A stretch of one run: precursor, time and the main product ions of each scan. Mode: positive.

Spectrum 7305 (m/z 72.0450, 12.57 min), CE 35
50.3916,3%
52.1644,3%
53.8834,3%
54.0346,10%
55.0186,4%
55.0550,11%
55.9341,2%
57.0580,3%
60.3118,3%
61.6769,3%
65.1634,3%
72.0451,100%

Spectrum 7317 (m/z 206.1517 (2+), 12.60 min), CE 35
57.7372,2%
57.7604,2%
64.5836,2%
67.3452,2%
70.1535,2%
84.0813,8%
87.0444,3%
95.9571,2%
112.4202,2%
116.0529,2%
128.1071,4%
149.0235,8%
150.0262,4%
184.1574,5%
206.1520,100%
225.0430,4%
227.0218,3%
241.1545,10%
277.4264,2%
304.1190,2%
304.8760,3%
349.2957,2%

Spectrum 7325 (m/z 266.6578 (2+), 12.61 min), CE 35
60.4802,5%
70.0658,9%
84.0814,100%
85.0847,7%
86.0605,6%
98.0606,9%
116.0709,12%
128.0705,7%
129.1026,28%
130.0864,10%
137.1071,9%
158.0927,6%
175.1187,6%
182.0814,9%
221.1648,34%
230.1021,13%
248.1129,58%
258.1466,10%
351.8895,5%
371.1664,5%
387.1863,9%
509.9602,6%

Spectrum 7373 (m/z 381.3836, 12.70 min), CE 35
52.9599,51%
54.0239,54%
67.9572,55%
70.0659,100%
83.9417,54%
84.0450,55%
84.0814,81%
129.1024,69%
130.0142,58%
152.8300,52%
157.0189,50%
195.0748,57%
211.7926,52%
229.2840,56%

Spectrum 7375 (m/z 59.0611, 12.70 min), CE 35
59.0611,100%

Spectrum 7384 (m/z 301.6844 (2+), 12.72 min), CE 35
62.7239,27%
65.1521,23%
65.1808,22%
69.5315,23%
70.0658,58%
70.6230,24%
74.0607,50%
76.2945,23%
80.8315,24%
83.6970,22%
84.0448,23%
84.0813,67%
88.0193,24%
129.1024,100%
130.0866,53%
175.1191,72%
198.1246,24%
206.9034,28%
255.1469,23%
272.1718,79%
304.8674,30%
400.2675,42%

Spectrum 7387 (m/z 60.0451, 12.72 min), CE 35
59.0611,100%
60.0452,8%
60.0564,5%
60.0582,1%
60.0645,4%
60.0815,1%

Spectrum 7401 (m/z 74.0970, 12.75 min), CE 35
56.0503,6%
57.0344,2%
60.3732,2%
60.3763,2%
61.3372,2%
62.7631,1%
62.7756,2%
65.2564,2%
65.2631,2%
67.8159,2%
74.0971,100%

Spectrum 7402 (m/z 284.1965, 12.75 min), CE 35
65.0868,17%
70.0659,19%
84.0814,35%
95.9412,16%
146.0268,16%
165.0937,16%
188.9291,15%
193.1338,33%
204.0242,40%
204.0342,25%
219.9622,14%
239.1394,48%
239.1754,48%
284.1972,100%

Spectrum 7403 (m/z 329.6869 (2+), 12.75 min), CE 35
62.4419,11%
62.5273,12%
70.0658,100%
70.4290,11%
73.3019,11%
84.0814,56%
121.0651,11%
129.0185,68%
129.1024,22%
157.0133,26%
175.1192,40%
185.0809,19%
203.3246,39%
222.5494,12%
240.1455,16%
268.1407,57%
272.2741,12%
304.8601,15%
304.8804,28%
329.6875,37%
387.2134,24%
415.2097,24%

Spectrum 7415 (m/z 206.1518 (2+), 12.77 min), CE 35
58.0659,2%
60.0815,1%
70.0658,1%
84.0813,8%
128.1071,2%
138.0916,1%
143.1544,1%
149.0235,1%
161.6280,1%
180.1019,1%
183.1494,2%
183.6230,1%
184.1570,5%
184.6586,1%
197.1468,1%
206.1519,100%
225.0431,1%
240.1707,1%
240.2070,1%
241.1547,9%
242.1580,1%
284.1967,2%

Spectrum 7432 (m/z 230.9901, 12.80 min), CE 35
50.0383,29%
66.9077,26%
70.0658,79%
84.0814,100%
86.0969,39%
129.1022,52%
141.0934,26%
196.9842,35%
200.9455,30%

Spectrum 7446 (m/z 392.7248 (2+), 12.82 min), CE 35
67.7406,18%
70.0658,69%
84.0450,21%
84.0812,25%
86.0969,25%
112.0873,17%
113.3950,17%
129.1021,18%
149.0234,100%
150.0267,59%
175.1190,27%
208.0212,18%
272.1717,21%
304.8710,21%
328.2031,89%
328.7042,40%
329.1931,24%
383.7190,50%
384.2169,28%
392.7239,56%
535.5298,17%
780.5648,19%

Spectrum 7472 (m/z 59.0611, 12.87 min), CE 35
59.0611,100%

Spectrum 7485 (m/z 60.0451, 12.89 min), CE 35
59.0611,100%
60.0452,8%
60.0564,5%
60.0582,1%
60.0645,4%
60.0816,1%

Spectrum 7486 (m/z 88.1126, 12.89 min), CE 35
56.0408,11%
70.0658,100%
72.0451,62%
88.1127,24%

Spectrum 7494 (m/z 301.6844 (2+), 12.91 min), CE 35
62.5613,13%
64.9551,13%
67.6196,15%
67.6471,12%
70.0659,36%
70.4079,13%
73.1652,13%
74.0607,34%
84.0814,58%
127.0867,14%
129.1026,100%
130.0865,39%
175.1192,56%
177.6388,12%
214.2191,12%
272.1719,71%
301.6849,14%
304.8714,22%
329.1924,23%
400.2667,43%
478.0593,13%
501.3139,16%

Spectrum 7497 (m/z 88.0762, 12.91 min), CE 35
67.9324,1%
70.0658,8%
72.0451,2%
88.0762,100%

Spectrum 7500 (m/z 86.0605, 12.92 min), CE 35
56.0134,13%
59.9673,11%
69.0342,44%
80.9600,11%
86.0606,100%

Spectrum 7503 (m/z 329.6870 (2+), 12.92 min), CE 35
64.9437,12%
67.5667,11%
67.5934,13%
70.0658,100%
84.0814,51%
112.0872,13%
120.0809,22%
121.0651,72%
129.0183,50%
129.1022,31%
138.0914,28%
139.0024,13%
157.0132,21%
175.1192,15%
185.0806,15%
240.1459,20%
268.1404,81%
269.1431,13%
304.8747,11%
329.6873,63%
387.2140,21%
415.2078,44%

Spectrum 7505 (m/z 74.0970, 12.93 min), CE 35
50.3060,1%
54.0529,1%
55.7657,1%
55.9256,1%
56.0502,4%
57.0706,3%
57.3703,1%
58.0658,2%
58.0702,2%
60.2077,2%
61.3172,2%
64.7160,1%
67.6310,1%
74.0971,100%

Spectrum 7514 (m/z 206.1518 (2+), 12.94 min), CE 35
58.0660,2%
60.0816,1%
70.0659,1%
84.0814,8%
85.0846,1%
128.1071,2%
130.0864,1%
138.0916,1%
143.1544,1%
161.6281,1%
181.1333,1%
183.1494,1%
183.6234,1%
184.1572,5%
184.6586,1%
197.1469,1%
206.1520,100%
240.1705,1%
241.1546,9%
242.1581,1%
284.1963,1%
304.8714,1%

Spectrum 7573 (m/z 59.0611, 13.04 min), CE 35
58.0659,1%
59.0611,100%
59.0870,1%

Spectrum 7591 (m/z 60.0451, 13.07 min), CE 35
59.0611,100%
60.0451,9%
60.0564,5%
60.0582,1%
60.0645,3%
60.0815,2%

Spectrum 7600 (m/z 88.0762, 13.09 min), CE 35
62.0138,1%
70.0658,5%
71.0863,1%
72.0452,2%
88.0762,100%

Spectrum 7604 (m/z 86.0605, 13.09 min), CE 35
59.9433,19%
65.0716,19%
68.0250,26%
69.0343,49%
78.8994,20%
86.0606,100%

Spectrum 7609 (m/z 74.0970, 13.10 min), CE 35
50.5060,1%
54.2612,1%
55.8304,2%
56.0503,6%
56.4338,2%
57.0344,2%
57.0707,9%
59.7187,2%
64.0917,2%
67.0362,2%
67.0909,2%
68.1020,2%
69.7650,1%
69.8315,2%
72.2477,2%
74.0971,100%

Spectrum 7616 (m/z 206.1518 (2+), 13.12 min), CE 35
58.0659,1%
60.0816,2%
70.0659,1%
84.0813,8%
128.1070,2%
138.0914,1%
143.1543,1%
149.0234,1%
150.0269,1%
183.1490,2%
183.6232,1%
184.1571,5%
184.6588,1%
197.1469,1%
203.3840,1%
206.1519,100%
240.1704,1%
240.2069,1%
241.1546,9%
242.1588,1%
284.1970,1%
304.8670,1%

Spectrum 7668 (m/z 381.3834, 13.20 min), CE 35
50.9339,38%
72.0815,100%
72.9441,37%
80.0727,35%
84.0815,51%
121.0652,61%
127.0588,42%
127.0866,51%
137.9240,36%
138.0548,37%
148.8910,36%
151.9368,38%
169.0974,100%
188.8898,42%
212.2028,40%
293.0624,97%
364.1364,82%

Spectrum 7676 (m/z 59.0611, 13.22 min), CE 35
58.0659,1%
59.0349,1%
59.0611,100%
59.0864,1%

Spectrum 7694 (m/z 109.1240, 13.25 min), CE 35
58.0429,3%
63.0916,13%
109.1241,100%

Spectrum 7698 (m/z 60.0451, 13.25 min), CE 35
58.0659,15%
60.0452,100%

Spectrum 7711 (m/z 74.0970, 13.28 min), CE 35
54.8750,1%
56.0503,5%
57.0343,3%
57.0707,15%
60.2565,1%
60.2645,1%
62.5409,1%
62.5621,2%
62.5909,1%
63.2345,2%
64.9706,2%
65.0065,2%
65.0312,2%
65.0552,2%
65.0873,2%
67.6668,1%
67.6823,2%
70.4447,2%
70.4743,2%
70.5304,2%
74.0971,100%

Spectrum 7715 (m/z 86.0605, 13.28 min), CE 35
51.0461,10%
59.0070,12%
68.0249,16%
69.0341,30%
84.0198,14%
86.0606,100%

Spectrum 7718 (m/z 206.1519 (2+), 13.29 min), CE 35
58.0659,4%
58.0977,1%
60.0816,1%
65.0277,1%
84.0813,11%
87.0445,1%
128.1071,1%
130.0863,3%
138.0912,2%
149.0235,5%
161.6285,1%
183.1493,3%
184.1571,4%
190.9618,1%
203.3084,5%
206.1520,100%
225.0434,3%
241.1546,10%
242.1580,2%
284.1978,2%
304.8699,5%
375.5295,1%

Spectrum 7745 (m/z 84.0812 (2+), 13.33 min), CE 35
54.0745,4%
55.5567,4%
55.9666,4%
56.0503,11%
56.0777,4%
58.0346,4%
58.1147,4%
62.4757,5%
68.0251,7%
72.1420,5%
76.2624,5%
76.6521,4%
84.0813,100%
96.0055,4%
101.8393,5%
117.4543,4%
117.9690,4%
123.8931,4%
133.5800,5%

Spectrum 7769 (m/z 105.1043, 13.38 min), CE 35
58.0660,7%
60.0815,100%
61.0849,9%

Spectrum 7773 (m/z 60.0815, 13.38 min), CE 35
58.0659,32%
60.0815,100%

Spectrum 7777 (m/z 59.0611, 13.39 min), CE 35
58.0659,14%
59.0611,100%

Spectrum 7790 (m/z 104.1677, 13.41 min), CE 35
58.0659,7%
60.0815,100%

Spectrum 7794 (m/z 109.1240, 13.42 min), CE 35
61.0760,1%
63.0916,16%
109.1241,100%

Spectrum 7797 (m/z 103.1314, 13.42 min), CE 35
58.0660,9%
60.0815,100%
74.0972,4%

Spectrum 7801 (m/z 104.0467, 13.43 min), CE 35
58.0659,9%
60.0815,100%

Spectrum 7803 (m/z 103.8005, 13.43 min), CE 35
58.0659,7%
60.0815,100%

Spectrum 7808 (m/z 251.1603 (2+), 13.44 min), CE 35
54.0352,16%
54.1665,16%
60.3277,23%
68.7391,17%
70.0658,26%
84.0814,41%
129.1024,92%
130.0869,20%
130.1063,19%
130.7434,17%
175.1192,50%
194.0853,20%
216.0867,17%
234.0971,28%
244.9487,16%
259.0596,17%
272.1720,100%
294.5437,17%
340.9352,16%
388.6582,17%
423.5018,17%
431.1309,15%

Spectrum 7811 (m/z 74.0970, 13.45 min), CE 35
52.1021,1%
56.0267,1%
56.0502,5%
56.0661,1%
56.0853,1%
57.0707,8%
58.1057,1%
60.2648,1%
60.2967,1%
62.6454,1%
62.7062,1%
65.1235,1%
74.0971,100%

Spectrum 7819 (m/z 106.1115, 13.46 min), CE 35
58.0660,8%
59.0693,6%
60.0815,78%
61.0849,100%
106.1109,65%
106.1146,19%

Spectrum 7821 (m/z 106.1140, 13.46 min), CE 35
58.0659,10%
59.0691,7%
60.0815,75%
61.0849,100%
106.1109,66%
106.1146,17%

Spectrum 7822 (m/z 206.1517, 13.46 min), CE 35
55.9428,5%
58.0659,10%
64.9706,5%
84.0814,17%
87.0446,6%
111.0030,5%
130.0866,5%
149.0234,14%
162.0403,4%
184.1571,5%
206.1521,100%

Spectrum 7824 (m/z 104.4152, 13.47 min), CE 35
58.0659,7%
60.0815,100%

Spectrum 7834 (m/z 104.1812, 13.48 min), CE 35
58.0659,8%
60.0815,100%

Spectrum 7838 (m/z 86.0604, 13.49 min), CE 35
57.9166,10%
65.9135,10%
69.0343,22%
71.0737,27%
86.0605,100%

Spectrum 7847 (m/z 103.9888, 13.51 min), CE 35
58.0659,8%
60.0815,100%

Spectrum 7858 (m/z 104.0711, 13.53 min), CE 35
58.0659,8%
60.0815,100%

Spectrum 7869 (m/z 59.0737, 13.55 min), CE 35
56.0503,100%

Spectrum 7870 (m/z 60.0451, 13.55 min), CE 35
58.0659,100%
60.0451,31%

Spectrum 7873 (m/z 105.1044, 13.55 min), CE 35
58.0659,10%
59.0737,4%
60.0815,100%
61.0849,7%

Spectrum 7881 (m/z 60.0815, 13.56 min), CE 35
58.0659,33%
60.0815,100%

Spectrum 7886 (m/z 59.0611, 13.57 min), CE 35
56.0502,1%
59.0611,100%

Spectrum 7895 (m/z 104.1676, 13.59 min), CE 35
58.0659,8%
60.0815,100%

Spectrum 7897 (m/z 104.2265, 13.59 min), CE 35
58.0659,8%
60.0815,100%

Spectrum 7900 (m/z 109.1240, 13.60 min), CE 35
61.0760,1%
63.0916,16%
109.1241,100%

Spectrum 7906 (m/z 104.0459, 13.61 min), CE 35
58.0659,8%
60.0815,100%

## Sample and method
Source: Bacteroides thetaiotaomicron
Acquired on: Thermo Q-Exactive HF
Study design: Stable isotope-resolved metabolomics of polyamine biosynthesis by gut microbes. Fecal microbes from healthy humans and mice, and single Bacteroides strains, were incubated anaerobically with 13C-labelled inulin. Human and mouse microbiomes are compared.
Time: 24 h
Method: HILIC-HRMS
Treatment: 13C-labelled inulin tracer
Material: microbial cells
Strain: ATCC 29148
Data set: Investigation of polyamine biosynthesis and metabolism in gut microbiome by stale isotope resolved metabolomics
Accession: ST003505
